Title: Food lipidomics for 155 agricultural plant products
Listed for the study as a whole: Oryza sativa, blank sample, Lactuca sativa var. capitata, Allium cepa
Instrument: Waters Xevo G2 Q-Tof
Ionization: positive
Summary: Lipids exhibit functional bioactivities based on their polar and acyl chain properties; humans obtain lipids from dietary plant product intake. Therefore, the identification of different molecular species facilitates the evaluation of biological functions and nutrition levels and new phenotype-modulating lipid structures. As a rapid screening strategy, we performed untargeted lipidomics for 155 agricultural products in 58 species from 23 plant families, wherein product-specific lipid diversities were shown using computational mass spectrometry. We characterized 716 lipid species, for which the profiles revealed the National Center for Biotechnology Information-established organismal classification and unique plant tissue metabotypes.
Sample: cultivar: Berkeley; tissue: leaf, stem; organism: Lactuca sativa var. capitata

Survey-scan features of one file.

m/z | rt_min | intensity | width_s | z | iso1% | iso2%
893.499 | 1.76 | 3.1e2 | 4 | - | - | -
295.188 | 1.77 | 8.2e2 | 4 | - | - | -
274.157 | 1.77 | 6.6e2 | 3 | - | - | -
856.546 | 1.77 | 3.4e2 | 4 | - | - | -
892.497 | 1.77 | 3.2e2 | 3 | - | - | -
584.421 | 1.78 | 7.1e2 | 4 | - | - | -
634.426 | 1.78 | 6.5e2 | 5 | - | - | -
856.526 | 1.78 | 6.1e2 | 6 | - | - | -
870.528 | 1.78 | 3.0e2 | 3 | - | - | -
532.344 | 1.79 | 9.2e2 | 4 | - | - | -
499.322 | 1.79 | 6.4e2 | 3 | - | - | -
574.378 | 1.79 | 6.4e2 | 4 | - | - | -
784.485 | 1.79 | 4.9e2 | 3 | - | - | -
603.388 | 1.79 | 4.0e2 | 4 | - | - | -
534.358 | 1.80 | 1.1e3 | 4 | - | - | -
147.933 | 1.81 | 4.0e2 | 4 | - | - | -
149.020 | 1.81 | 3.8e2 | 7 | - | - | -
672.416 | 1.83 | 1.1e3 | 6 | 1 | 22 | -
674.437 | 1.83 | 4.5e2 | 3 | - | - | -
181.128 | 1.83 | 3.3e2 | 5 | - | - | -
602.433 | 1.84 | 8.4e2 | 7 | - | - | -
1332.748 | 1.84 | 4.1e2 | 3 | - | - | -
391.280 | 1.84 | 3.5e2 | 3 | - | - | -
999.066 | 1.85 | 9.2e2 | 4 | 2 | 160 | -
1000.291 | 1.85 | 6.0e2 | 4 | - | - | -
331.281 | 1.85 | 5.4e2 | 3 | - | - | -
985.069 | 1.85 | 4.8e2 | 4 | - | - | -
999.312 | 1.86 | 1.5e3 | 3 | 1 | 51 | -
599.408 | 1.86 | 6.2e2 | 8 | - | - | -
672.425 | 1.86 | 5.0e2 | 3 | - | - | -
614.241 | 1.87 | 5.9e2 | 2 | - | - | -
998.810 | 1.87 | 5.6e2 | 4 | - | - | -
991.304 | 1.87 | 3.9e2 | 2 | - | - | -
601.432 | 1.87 | 1.5e3 | 3 | - | - | -
602.424 | 1.87 | 9.8e2 | 4 | - | - | -
585.414 | 1.87 | 4.5e2 | 2 | - | - | -
997.037 | 1.87 | 3.0e2 | 1 | - | - | -
355.284 | 1.88 | 1.1e3 | 6 | - | - | -
1326.743 | 1.88 | 7.0e2 | 3 | - | - | -
263.240 | 1.88 | 4.8e2 | 3 | - | - | -
620.439 | 1.88 | 3.4e2 | 3 | - | - | -
181.124 | 1.88 | 5.2e2 | 2 | - | - | -
147.929 | 1.88 | 4.9e2 | 2 | - | - | -
615.404 | 1.89 | 1.4e3 | 5 | 1 | 57 | -
539.312 | 1.89 | 7.4e2 | 2 | - | - | -
633.413 | 1.89 | 5.9e2 | 4 | 1 | 53 | -
144.981 | 1.89 | 4.2e2 | 3 | - | - | -
199.168 | 1.89 | 3.3e2 | 8 | - | - | -
1000.560 | 1.89 | 3.3e2 | 2 | - | - | -
337.276 | 1.89 | 3.1e2 | 3 | - | - | -
1328.431 | 1.89 | 4.7e2 | 1 | - | - | -
856.558 | 1.89 | 3.3e2 | 2 | - | - | -
190.957 | 1.90 | 9.2e2 | 2 | - | - | -
454.300 | 1.90 | 4.1e2 | 1 | - | - | -
985.554 | 1.90 | 4.0e2 | 1 | - | - | -
149.933 | 1.90 | 7.4e2 | 6 | - | - | -
522.359 | 1.90 | 4.7e2 | 2 | - | - | -
300.292 | 1.90 | 3.4e2 | 2 | - | - | -
619.420 | 1.91 | 8.0e2 | 4 | - | - | -
188.958 | 1.91 | 6.4e2 | 3 | - | - | -
617.418 | 1.91 | 5.1e2 | 9 | - | - | -
197.003 | 1.91 | 4.6e2 | 2 | - | - | -
520.343 | 1.91 | 3.0e2 | 2 | - | - | -
155.977 | 1.91 | 3.0e2 | 2 | - | - | -
375.252 | 1.92 | 8.0e2 | 1 | - | - | -
616.408 | 1.92 | 7.4e2 | 2 | - | - | -
539.305 | 1.92 | 5.4e2 | 2 | - | - | -
144.985 | 1.92 | 3.2e2 | 2 | - | - | -
147.931 | 1.92 | 9.3e2 | 3 | - | - | -
188.961 | 1.92 | 7.0e2 | 5 | - | - | -
498.345 | 1.92 | 3.9e2 | 2 | - | - | -
522.351 | 1.92 | 3.9e2 | 4 | - | - | -
454.290 | 1.93 | 1.1e3 | 4 | - | - | -
169.131 | 1.93 | 4.8e2 | 2 | - | - | -
149.929 | 1.94 | 1.0e3 | 3 | - | - | -
993.299 | 1.94 | 4.5e2 | 4 | - | - | -
1133.610 | 1.94 | 4.3e2 | 5 | - | - | -
602.421 | 1.94 | 9.9e2 | 4 | - | - | -
617.409 | 1.94 | 7.2e2 | 3 | - | - | -
996.824 | 1.94 | 3.4e2 | 2 | - | - | -
714.503 | 1.94 | 3.2e2 | 7 | - | - | -
995.304 | 1.96 | 1.1e3 | 5 | - | - | -
394.280 | 1.96 | 7.3e2 | 5 | - | - | -
1132.955 | 1.96 | 6.9e2 | 2 | - | - | -
319.286 | 1.96 | 3.6e2 | 2 | - | - | -
995.053 | 1.97 | 1.3e3 | 3 | 1 | 40 | -
995.317 | 1.97 | 1.2e3 | 3 | - | - | -
376.255 | 1.97 | 1.1e3 | 4 | 1 | 18 | -
677.452 | 1.97 | 4.3e2 | 3 | - | - | -
384.311 | 1.98 | 1.1e3 | 4 | - | - | -
336.259 | 1.98 | 5.1e2 | 5 | - | - | -
263.238 | 1.98 | 3.2e2 | 4 | - | - | -
243.211 | 2.00 | 1.5e3 | 3 | - | - | -
391.222 | 2.00 | 6.2e2 | 5 | - | - | -
262.221 | 2.01 | 8.2e2 | 4 | - | - | -
599.396 | 2.01 | 3.6e2 | 2 | - | - | -
522.348 | 2.01 | 7.0e2 | 5 | - | - | -
171.151 | 2.01 | 5.3e2 | 9 | - | - | -
615.408 | 2.01 | 3.5e2 | 5 | - | - | -
584.423 | 2.01 | 3.4e2 | 9 | - | - | -
309.211 | 2.01 | 3.4e2 | 3 | - | - | -
566.397 | 2.01 | 3.1e2 | 3 | - | - | -
786.491 | 2.02 | 6.6e2 | 4 | - | - | -
190.955 | 2.02 | 3.4e2 | 3 | - | - | -
702.456 | 2.03 | 8.6e2 | 4 | - | - | -
583.411 | 2.04 | 1.2e3 | 6 | - | - | -
196.999 | 2.04 | 4.4e2 | 2 | - | - | -
300.289 | 2.04 | 4.0e2 | 7 | - | - | -
617.410 | 2.04 | 5.8e2 | 6 | - | - | -
675.442 | 2.04 | 3.8e2 | 6 | - | - | -
660.423 | 2.05 | 1.2e3 | 4 | - | - | -
890.527 | 2.05 | 5.4e2 | 2 | - | - | -
698.452 | 2.05 | 4.9e2 | 2 | - | - | -
632.405 | 2.05 | 4.8e2 | 2 | - | - | -
583.420 | 2.06 | 7.6e2 | 2 | - | - | -
687.446 | 2.06 | 6.9e2 | 4 | - | - | -
181.125 | 2.06 | 6.2e2 | 1 | - | - | -
600.417 | 2.07 | 9.0e2 | 4 | - | - | -
188.958 | 2.07 | 5.7e2 | 5 | - | - | -
674.437 | 2.07 | 9.5e2 | 3 | - | - | -
718.462 | 2.07 | 7.2e2 | 3 | - | - | -
799.494 | 2.07 | 5.0e2 | 2 | - | - | -
701.461 | 2.07 | 4.9e2 | 3 | - | - | -
286.225 | 2.07 | 3.4e2 | 2 | - | - | -
893.477 | 2.08 | 7.1e2 | 2 | - | - | -
691.398 | 2.08 | 6.9e2 | 5 | - | - | -
633.403 | 2.08 | 4.2e2 | 2 | - | - | -
285.212 | 2.08 | 7.4e2 | 2 | - | - | -
337.328 | 2.08 | 4.3e2 | 4 | - | - | -
742.459 | 2.08 | 3.5e2 | 2 | - | - | -
676.432 | 2.08 | 3.4e2 | 1 | - | - | -
242.250 | 2.08 | 3.0e2 | 1 | - | - | -
331.280 | 2.08 | 8.2e2 | 3 | - | - | -
788.508 | 2.08 | 4.3e2 | 2 | - | - | -
687.458 | 2.08 | 4.3e2 | 3 | - | - | -
890.545 | 2.08 | 3.0e2 | 2 | - | - | -
812.499 | 2.09 | 1.3e3 | 5 | - | - | -
798.485 | 2.09 | 1.5e3 | 3 | 1 | 44 | -
515.308 | 2.09 | 4.1e2 | 2 | - | - | -
599.409 | 2.09 | 3.2e2 | 5 | - | - | -
175.151 | 2.10 | 7.4e2 | 2 | - | - | -
771.504 | 2.10 | 4.7e2 | 5 | - | - | -
510.356 | 2.10 | 3.8e2 | 2 | - | - | -
603.413 | 2.10 | 3.8e2 | 1 | - | - | -
325.289 | 2.10 | 3.7e2 | 1 | - | - | -
228.192 | 2.10 | 3.5e2 | 3 | - | - | -
515.318 | 2.10 | 3.3e2 | 5 | - | - | -
842.535 | 2.10 | 3.1e2 | 3 | - | - | -
285.222 | 2.10 | 1.1e3 | 3 | - | - | -
190.958 | 2.10 | 8.2e2 | 4 | - | - | -
839.545 | 2.10 | 5.4e2 | 1 | - | - | -
255.225 | 2.10 | 5.0e2 | 1 | - | - | -
391.285 | 2.10 | 4.1e2 | 11 | - | - | -
584.413 | 2.10 | 4.1e2 | 5 | - | - | -
144.986 | 2.10 | 4.1e2 | 2 | - | - | -
646.470 | 2.10 | 3.0e2 | 5 | - | - | -
181.125 | 2.11 | 5.0e2 | 2 | - | - | -
841.534 | 2.11 | 3.3e2 | 4 | - | - | -
770.456 | 2.11 | 1.4e3 | 3 | 1 | 46 | 9
149.932 | 2.11 | 7.0e2 | 6 | - | - | -
646.423 | 2.11 | 4.4e2 | 6 | - | - | -
813.515 | 2.11 | 3.9e2 | 1 | - | - | -
149.027 | 2.11 | 3.6e2 | 2 | - | - | -
147.931 | 2.11 | 1.0e3 | 4 | - | - | -
583.408 | 2.11 | 7.7e2 | 2 | - | - | -
585.424 | 2.11 | 4.2e2 | 6 | - | - | -
616.397 | 2.12 | 3.7e2 | 5 | - | - | -
772.504 | 2.12 | 2.9e2 | 5 | - | - | -
634.403 | 2.13 | 3.0e2 | 6 | - | - | -
312.358 | 2.14 | 7.6e2 | 4 | - | - | -
617.428 | 2.14 | 4.0e2 | 5 | - | - | -
633.416 | 2.15 | 1.1e3 | 12 | - | - | -
375.271 | 2.15 | 7.3e2 | 4 | 1 | 38 | -
838.536 | 2.15 | 6.2e2 | 4 | - | - | -
553.363 | 2.15 | 5.4e2 | 4 | - | - | -
788.513 | 2.15 | 5.2e2 | 3 | - | - | -
393.273 | 2.15 | 4.9e2 | 6 | - | - | -
392.272 | 2.15 | 4.6e2 | 3 | - | - | -
620.424 | 2.16 | 1.3e3 | 3 | - | - | -
512.320 | 2.16 | 1.3e3 | 5 | - | - | -
512.337 | 2.16 | 1.2e3 | 4 | 1 | 23 | -
375.263 | 2.16 | 7.3e2 | 5 | 1 | 38 | -
658.389 | 2.16 | 5.6e2 | 6 | - | - | -
624.431 | 2.16 | 5.5e2 | 6 | - | - | -
385.330 | 2.16 | 3.8e2 | 4 | - | - | -
625.426 | 2.16 | 3.7e2 | 4 | - | - | -
714.480 | 2.16 | 3.4e2 | 7 | - | - | -
588.359 | 2.17 | 9.8e2 | 3 | 1 | 30 | -
857.543 | 2.17 | 5.3e2 | 5 | 1 | 33 | -
872.517 | 2.17 | 4.9e2 | 2 | - | - | -
184.074 | 2.18 | 7.8e2 | 7 | - | - | -
615.398 | 2.18 | 3.5e2 | 6 | - | - | -
495.308 | 2.19 | 8.2e2 | 5 | - | - | -
838.523 | 2.19 | 7.0e2 | 9 | - | - | -
357.294 | 2.19 | 4.9e2 | 3 | - | - | -
566.299 | 2.20 | 1.4e3 | 2 | - | - | -
179.069 | 2.20 | 6.0e2 | 4 | - | - | -
616.415 | 2.20 | 3.7e2 | 4 | - | - | -
147.931 | 2.24 | 4.0e2 | 7 | - | - | -
170.131 | 2.25 | 5.2e2 | 8 | - | - | -
